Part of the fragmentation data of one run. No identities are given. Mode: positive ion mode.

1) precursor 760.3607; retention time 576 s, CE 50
# m/z Intensity
132.408 14.12
142.321 15.12
214.410 14.44
228.432 16.44
239.105 49.29
283.071 100.00
284.073 52.59
454.565 15.19

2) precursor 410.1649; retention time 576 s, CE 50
# m/z Intensity
55.637 12.26
73.284 13.64
161.493 14.21
190.140 15.44
239.105 100.00

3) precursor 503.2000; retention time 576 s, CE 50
# m/z Intensity
100.085 6.07
221.096 7.86
239.107 42.16
247.092 100.00
263.085 12.59
265.103 11.81

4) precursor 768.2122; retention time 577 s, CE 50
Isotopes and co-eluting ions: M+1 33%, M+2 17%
# m/z Intensity
157.133 41.04
194.928 20.53
251.987 22.58
262.007 60.94
292.027 100.00
293.025 55.52
448.149 32.32
500.111 23.18
530.121 67.72

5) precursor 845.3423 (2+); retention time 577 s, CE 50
# m/z Intensity
189.908 13.02
239.106 100.00
255.216 12.04
261.088 98.05
280.163 12.84
578.392 15.16

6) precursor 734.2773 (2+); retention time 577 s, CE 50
# m/z Intensity
228.425 10.67
239.106 100.00
277.053 55.66
295.064 10.56
515.151 62.50
742.496 6.79
870.334 6.52
1234.498 7.86

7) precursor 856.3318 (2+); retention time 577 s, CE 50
# m/z Intensity
231.353 23.94
239.106 24.26
256.368 25.15
261.088 100.00
383.891 24.06
447.913 23.28
919.172 26.25
1340.707 27.44
1710.178 29.03

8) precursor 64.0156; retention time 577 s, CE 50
# m/z Intensity
43.384 85.50
53.048 100.00

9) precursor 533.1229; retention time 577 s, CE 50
# m/z Intensity
251.121 6.27
263.736 6.13
296.024 59.91
297.021 45.29
298.022 100.00
339.052 6.58
340.891 7.74
466.809 5.51

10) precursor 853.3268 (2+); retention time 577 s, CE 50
# m/z Intensity
159.082 5.06
214.984 4.71
220.255 5.44
239.106 100.00
277.061 47.07
335.275 4.63
515.154 18.58
575.731 4.85
797.297 5.05
1016.024 4.54

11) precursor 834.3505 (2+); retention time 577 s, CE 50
# m/z Intensity
239.106 100.00
414.698 4.92
762.434 5.01

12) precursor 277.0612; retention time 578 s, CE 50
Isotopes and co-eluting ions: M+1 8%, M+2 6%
# m/z Intensity
68.780 1.81
277.062 100.00

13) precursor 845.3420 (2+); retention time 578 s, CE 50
# m/z Intensity
209.564 25.54
239.105 97.85
261.088 100.00
526.456 29.08
553.990 31.59
1147.502 29.54
1479.729 30.74

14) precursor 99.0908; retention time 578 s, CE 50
# m/z Intensity
50.265 64.11
58.583 57.57
95.211 69.92
99.091 100.00

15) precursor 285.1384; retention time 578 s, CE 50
# m/z Intensity
70.065 29.03
113.030 26.03
240.109 100.00
241.104 96.78

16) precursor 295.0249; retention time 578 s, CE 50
# m/z Intensity
143.496 11.90
146.251 12.15
231.443 13.83
252.065 12.03
260.533 11.43
295.025 100.00

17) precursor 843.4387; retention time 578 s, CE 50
# m/z Intensity
187.809 91.02
261.977 94.68
307.379 100.00
390.420 85.84
498.854 86.28

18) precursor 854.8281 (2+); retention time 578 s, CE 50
# m/z Intensity
156.424 9.15
239.106 100.00
240.107 17.26
241.103 12.14
277.060 48.83
298.144 9.86
328.631 9.23
366.237 10.11
498.150 21.18
515.147 14.12
533.649 9.36
557.162 26.20
616.176 34.28
1185.128 10.61

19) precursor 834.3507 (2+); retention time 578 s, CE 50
# m/z Intensity
228.437 18.42
239.108 100.00
240.012 22.14
320.467 23.34
627.252 19.60
1179.607 18.99

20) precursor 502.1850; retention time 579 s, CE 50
# m/z Intensity
54.076 31.37
95.125 24.45
114.137 24.88
239.106 44.82
246.095 100.00
261.088 54.59
262.093 51.71
263.088 53.08
264.089 38.21
276.838 26.20
283.353 23.33
434.185 24.16
470.723 25.63

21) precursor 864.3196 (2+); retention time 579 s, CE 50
# m/z Intensity
261.087 100.00
277.060 54.05

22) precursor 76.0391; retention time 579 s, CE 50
# m/z Intensity
59.045 91.85
76.040 100.00

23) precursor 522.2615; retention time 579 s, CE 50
# m/z Intensity
87.942 100.00
168.504 94.78
469.159 96.92

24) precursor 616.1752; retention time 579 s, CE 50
# m/z Intensity
125.143 13.95
239.107 40.58
269.804 15.22
277.054 16.52
468.109 14.42
497.143 38.48
498.152 73.73
557.163 76.56
616.177 100.00

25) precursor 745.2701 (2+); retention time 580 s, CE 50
# m/z Intensity
210.201 41.21
231.454 42.77
261.088 100.00
281.761 44.02
305.182 41.87
1220.849 54.64

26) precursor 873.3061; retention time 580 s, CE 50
# m/z Intensity
197.999 37.08
277.062 100.00
304.072 36.45
534.190 45.78

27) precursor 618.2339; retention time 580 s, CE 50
# m/z Intensity
71.938 89.89
78.073 94.87
398.104 89.31
466.060 93.31
497.137 100.00

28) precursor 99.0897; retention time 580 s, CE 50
# m/z Intensity
52.704 88.43
61.203 94.24
65.702 100.00

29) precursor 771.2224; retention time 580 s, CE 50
# m/z Intensity
235.964 3.56
265.979 3.51
294.009 3.82
295.025 30.22
295.979 2.87
296.023 100.00
296.067 3.61
337.051 6.08
533.130 2.20
534.122 28.86

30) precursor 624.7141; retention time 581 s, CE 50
# m/z Intensity
122.079 79.59
233.968 70.07
239.106 100.00
413.368 76.03
598.041 74.07

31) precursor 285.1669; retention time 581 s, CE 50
# m/z Intensity
50.020 45.41
72.098 46.04
96.109 37.04
138.999 41.36
240.107 100.00
241.103 92.97

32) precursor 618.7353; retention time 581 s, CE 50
# m/z Intensity
178.077 97.02
449.546 100.00
479.785 88.92
596.173 93.21

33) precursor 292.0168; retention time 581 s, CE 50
# m/z Intensity
67.202 68.80
67.249 78.91
77.885 73.58
99.461 74.80
171.163 79.83
228.428 82.28
262.007 100.00

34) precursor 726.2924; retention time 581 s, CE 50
# m/z Intensity
219.128 38.55
229.910 43.46
239.106 100.00
250.957 42.80
261.076 72.75
386.687 38.55
499.169 64.50

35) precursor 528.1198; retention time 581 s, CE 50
# m/z Intensity
94.000 41.60
145.763 39.43
238.276 52.34
242.465 45.68
260.012 100.00

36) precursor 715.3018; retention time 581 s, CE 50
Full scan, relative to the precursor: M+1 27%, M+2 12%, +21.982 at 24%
# m/z Intensity
88.076 4.13
112.099 2.06
131.118 10.27
152.038 3.48
239.106 100.00

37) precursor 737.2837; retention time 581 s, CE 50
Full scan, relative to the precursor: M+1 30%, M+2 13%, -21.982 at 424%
# m/z Intensity
157.133 4.16
261.088 100.00

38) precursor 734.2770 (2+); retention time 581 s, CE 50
# m/z Intensity
178.374 6.95
239.106 100.00
249.026 6.62
277.054 53.03
295.063 11.32
392.279 7.97
515.151 79.30
594.305 7.46
806.802 9.37
951.238 7.93
1293.471 8.56

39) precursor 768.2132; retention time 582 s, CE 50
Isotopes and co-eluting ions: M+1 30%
# m/z Intensity
157.134 83.64
251.983 31.79
262.007 90.97
292.025 100.00
293.026 76.22
310.028 36.99
390.466 35.79
448.145 55.71
505.831 34.45
530.121 96.53
604.113 30.18
623.008 31.91

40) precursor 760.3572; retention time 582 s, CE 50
# m/z Intensity
80.015 20.81
94.274 24.01
94.439 23.83
94.458 22.60
239.106 100.00
259.657 20.29

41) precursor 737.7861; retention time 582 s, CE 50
# m/z Intensity
157.133 4.25
261.088 100.00
262.091 5.37

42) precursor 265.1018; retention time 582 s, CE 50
# m/z Intensity
105.718 9.20
114.072 17.79
125.763 9.77
143.696 7.52
147.748 8.16
215.724 8.22
228.435 9.32
247.091 100.00

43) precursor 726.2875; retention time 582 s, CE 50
# m/z Intensity
142.022 45.75
200.254 51.95
239.106 100.00
261.076 87.01
427.453 48.29
428.749 53.61

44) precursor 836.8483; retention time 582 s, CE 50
# m/z Intensity
208.918 21.11
239.107 100.00
240.106 29.10
241.105 33.15
292.728 27.81
618.979 24.38

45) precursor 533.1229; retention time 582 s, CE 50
# m/z Intensity
264.980 4.07
293.008 5.21
295.025 100.00
336.053 6.38
533.120 4.73

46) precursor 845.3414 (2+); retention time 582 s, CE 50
# m/z Intensity
180.440 8.26
239.106 100.00
261.089 74.56
342.714 8.73
380.488 10.32
498.582 10.49
499.177 12.03

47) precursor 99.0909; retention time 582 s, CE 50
# m/z Intensity
63.862 94.38
94.215 100.00
97.189 98.78

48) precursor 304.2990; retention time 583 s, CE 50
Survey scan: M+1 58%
# m/z Intensity
58.065 47.14
91.054 100.00
140.928 8.37
212.235 16.65
304.301 59.42

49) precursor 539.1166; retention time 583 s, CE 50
# m/z Intensity
85.872 4.31
97.076 5.43
128.095 13.42
239.108 4.58
270.972 6.63
299.004 12.08
301.019 100.00
342.045 6.98
539.119 14.79

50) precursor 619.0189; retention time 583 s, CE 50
# m/z Intensity
182.059 90.58
248.012 100.00
411.678 95.75
416.152 98.29

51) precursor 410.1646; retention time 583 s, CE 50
# m/z Intensity
55.815 61.52
94.400 60.89
139.479 62.60
239.106 100.00
260.398 56.25
386.995 68.85

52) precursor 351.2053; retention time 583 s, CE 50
# m/z Intensity
105.062 81.64
110.507 80.62
139.979 88.33
173.999 100.00
181.538 92.19

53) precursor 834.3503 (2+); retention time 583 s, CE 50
# m/z Intensity
186.185 2.01
239.106 100.00
583.145 2.06
1588.323 2.44

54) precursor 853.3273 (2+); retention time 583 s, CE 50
# m/z Intensity
195.866 5.24
197.829 4.94
228.434 8.38
239.106 100.00
277.061 54.69
332.596 6.48
515.154 14.49
536.945 5.56
1191.658 5.36
1536.719 6.12

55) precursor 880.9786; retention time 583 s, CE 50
# m/z Intensity
372.033 100.00
517.127 93.90
557.360 85.89
866.975 98.88

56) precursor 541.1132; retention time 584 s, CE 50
# m/z Intensity
62.984 8.48
128.094 19.86
254.895 9.33
261.809 9.14
301.005 11.07
303.015 100.00
541.116 13.20

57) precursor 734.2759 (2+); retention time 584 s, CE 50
# m/z Intensity
179.694 15.27
181.011 17.19
239.107 36.87
246.017 15.99
260.116 16.87
261.089 100.00
277.052 32.71

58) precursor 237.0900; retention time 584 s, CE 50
# m/z Intensity
97.076 77.59
105.933 19.51
128.095 100.00
192.056 24.91
235.263 25.32
237.091 29.15

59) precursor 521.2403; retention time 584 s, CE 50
# m/z Intensity
68.682 78.42
283.071 100.00
296.497 65.87
342.325 90.19

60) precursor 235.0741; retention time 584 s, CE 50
# m/z Intensity
105.007 80.76
111.863 71.39
126.079 100.00
223.810 78.71

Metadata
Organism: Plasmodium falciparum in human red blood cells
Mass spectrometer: Thermo Orbitrap Exploris 240
Sample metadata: treatment: vehicle (DMSO); health: infected; material: red blood cells; strain: PfD7-GFP; time: 12 h; chromatography: HILIC; Atlantis Premier BEH Z-HILIC (100 x 2.1mm, 1.7um)
Title: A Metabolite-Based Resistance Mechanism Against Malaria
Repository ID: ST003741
